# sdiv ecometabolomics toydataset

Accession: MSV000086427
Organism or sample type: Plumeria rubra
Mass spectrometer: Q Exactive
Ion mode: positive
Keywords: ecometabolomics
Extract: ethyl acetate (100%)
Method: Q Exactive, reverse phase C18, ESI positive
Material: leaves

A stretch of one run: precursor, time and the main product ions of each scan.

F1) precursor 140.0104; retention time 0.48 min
MZ:
61.012,62.019,62.991,63.999,74.097,79.022,82.009,110.009,114.089,118.002,119.000,131.995,133.000,140.010
rel_int:
430,86,215,659,601,1000,110,369,126,158,144,171,150,516

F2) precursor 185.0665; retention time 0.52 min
MZ:
61.012,62.019,62.991,65.006,78.014,79.022,107.053,115.985,124.992,145.988,152.952,153.959,154.993,170.962
rel_int:
50,47,49,637,176,173,1000,34,155,77,33,96,53,31

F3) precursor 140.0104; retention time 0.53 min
MZ:
61.012,62.019,62.991,63.999,74.097,79.022,82.009,110.009,114.089,118.002,119.000,131.995,133.000,140.010
rel_int:
398,90,204,763,826,1000,83,316,128,78,152,187,163,482

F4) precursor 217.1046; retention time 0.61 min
MZ:
61.012,139.000,157.011,199.004,217.105
rel_int:
193,58,1000,36,835

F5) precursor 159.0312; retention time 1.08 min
MZ:
55.935,63.007,63.999,65.994,72.938,79.022,81.018,90.948,116.006,117.003,128.951,135.946,146.961,153.956
rel_int:
93,16,31,26,21,1000,950,18,48,33,103,53,51,29

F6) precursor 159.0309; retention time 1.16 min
MZ:
55.935,63.999,65.994,72.938,79.022,81.018,90.948,116.005,117.003,125.961,128.951,135.945,146.961,153.956
rel_int:
146,24,27,42,1000,950,33,53,39,24,154,77,77,45

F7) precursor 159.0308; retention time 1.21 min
MZ:
55.935,63.999,65.994,72.938,79.022,81.018,88.969,90.948,107.951,116.005,128.951,135.945,146.961,153.956
rel_int:
178,30,29,45,1000,968,27,42,26,39,172,87,84,54

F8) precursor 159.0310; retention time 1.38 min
MZ:
55.935,72.938,79.022,81.018,88.969,90.948,107.000,107.951,116.006,117.003,128.951,135.945,146.961,153.956
rel_int:
227,61,1000,976,33,48,46,41,156,87,233,115,108,76

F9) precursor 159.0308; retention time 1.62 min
MZ:
55.935,72.938,79.022,81.018,88.969,90.948,107.951,116.005,117.003,125.961,128.951,135.945,146.961,153.956
rel_int:
469,130,1000,914,68,105,71,200,70,65,440,234,259,170

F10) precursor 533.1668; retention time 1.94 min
MZ:
63.998,79.022,131.085,159.080,187.074,215.069,233.080,243.065,247.096,251.090,261.074,265.106,275.090,293.101
rel_int:
30,1000,74,313,368,422,500,36,92,34,160,74,241,424

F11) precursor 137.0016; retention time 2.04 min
MZ:
67.055,76.999,79.055,81.071,86.004,95.009,95.086,97.995,107.000,107.990,108.995,109.101,116.005,125.011
rel_int:
57,134,28,38,409,120,32,27,331,25,32,27,1000,114

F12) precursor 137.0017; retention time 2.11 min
MZ:
56.966,67.055,76.999,81.071,86.004,95.009,95.086,97.995,107.000,107.990,108.995,109.101,116.005,125.011
rel_int:
23,49,121,29,370,124,26,25,374,30,31,24,1000,81
